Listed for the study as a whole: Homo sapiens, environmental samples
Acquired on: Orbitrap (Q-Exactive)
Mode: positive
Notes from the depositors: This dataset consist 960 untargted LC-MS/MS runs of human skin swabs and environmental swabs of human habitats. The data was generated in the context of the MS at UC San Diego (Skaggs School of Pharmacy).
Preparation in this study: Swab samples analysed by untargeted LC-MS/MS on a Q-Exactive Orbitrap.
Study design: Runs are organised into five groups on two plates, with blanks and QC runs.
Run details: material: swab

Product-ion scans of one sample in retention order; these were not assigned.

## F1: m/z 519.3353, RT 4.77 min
mass = { 81.070, 93.070, 95.086, 107.086, 109.065, 109.101, 121.101, 123.081, 125.096, 135.080, 149.060, 149.096, 163.112, 519.335 };
height = { 8, 7, 8, 10, 7, 7, 7, 6, 11, 5, 7, 5, 6, 100 };

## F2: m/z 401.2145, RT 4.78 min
mass = { 83.087, 97.103, 101.061, 107.087, 111.046, 111.082, 125.098, 129.057, 175.097, 189.115, 201.115, 213.116, 227.132, 270.248 };
height = { 43, 33, 14, 15, 19, 26, 41, 23, 24, 23, 28, 14, 22, 100 };

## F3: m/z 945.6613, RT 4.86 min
mass = { 268.263, 269.266, 270.270, 371.326, 372.330, 393.309 };
height = { 100, 20, 1, 12, 3, 2 };

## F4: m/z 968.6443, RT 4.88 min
mass = { 79.056, 81.035, 89.060, 95.051, 119.086, 126.053, 268.263, 269.267, 290.245, 335.303, 371.326, 372.331, 393.309, 394.312 };
height = { 2, 2, 4, 2, 3, 6, 100, 17, 6, 7, 12, 3, 32, 11 };

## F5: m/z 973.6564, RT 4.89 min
mass = { 268.263, 269.266, 371.326, 372.330 };
height = { 100, 19, 12, 3 };

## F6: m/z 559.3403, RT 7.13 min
mass = { 87.045, 95.050, 117.093, 149.098, 204.954, 222.965, 223.971, 254.287, 278.999, 279.027, 280.030, 281.029, 335.090, 336.099 };
height = { 4, 4, 7, 4, 8, 52, 6, 2, 5, 100, 15, 5, 20, 4 };

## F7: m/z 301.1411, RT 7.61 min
mass = { 83.061, 107.023, 110.072, 111.092, 112.088, 136.089, 149.034, 149.084, 151.098, 163.100, 190.074, 203.132, 259.168, 261.187 };
height = { 36, 35, 100, 40, 51, 58, 37, 45, 40, 41, 35, 44, 39, 37 };

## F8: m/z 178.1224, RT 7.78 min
mass = { 91.056, 96.898, 116.972, 119.049, 120.053, 121.066, 137.923, 138.982, 138.995, 139.990, 155.933, 155.975, 173.944, 178.125 };
height = { 12, 3, 10, 46, 4, 3, 7, 3, 24, 4, 19, 20, 3, 100 };

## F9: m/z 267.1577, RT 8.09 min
mass = { 99.045, 107.087, 125.061, 209.120, 216.891, 220.889, 220.909, 234.901, 243.893, 244.886, 245.890, 249.152, 262.898, 267.156 };
height = { 14, 4, 4, 14, 59, 4, 15, 34, 4, 100, 12, 13, 4, 81 };

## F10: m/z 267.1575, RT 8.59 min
mass = { 81.071, 99.045, 101.061, 109.066, 109.103, 121.102, 125.061, 209.120, 216.894, 234.905, 244.886, 245.891, 249.152, 267.156 };
height = { 6, 5, 7, 7, 5, 6, 6, 15, 41, 26, 74, 5, 8, 100 };

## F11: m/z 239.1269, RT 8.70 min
mass = { 81.071, 89.060, 95.050, 95.087, 99.045, 105.034, 109.066, 133.087, 163.075, 194.944, 195.125, 200.070, 217.963, 239.129 };
height = { 8, 42, 10, 11, 22, 99, 9, 20, 63, 100, 30, 10, 59, 28 };

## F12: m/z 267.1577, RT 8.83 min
mass = { 95.050, 95.087, 99.045, 109.066, 123.082, 209.119, 216.891, 234.901, 243.892, 244.886, 245.888, 249.149, 262.902, 267.157 };
height = { 5, 7, 6, 7, 6, 8, 56, 30, 8, 83, 10, 10, 5, 100 };

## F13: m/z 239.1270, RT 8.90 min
mass = { 89.060, 90.978, 95.050, 105.034, 133.087, 163.078, 181.052, 193.949, 194.944, 195.122, 216.966, 217.959, 234.904, 239.129 };
height = { 41, 8, 9, 61, 11, 64, 19, 11, 100, 37, 9, 76, 9, 32 };

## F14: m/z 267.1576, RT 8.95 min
mass = { 95.086, 99.045, 107.086, 121.103, 125.061, 166.916, 209.119, 216.894, 234.905, 243.893, 244.886, 245.891, 249.150, 267.161 };
height = { 5, 11, 5, 4, 6, 4, 16, 35, 28, 7, 67, 5, 7, 100 };
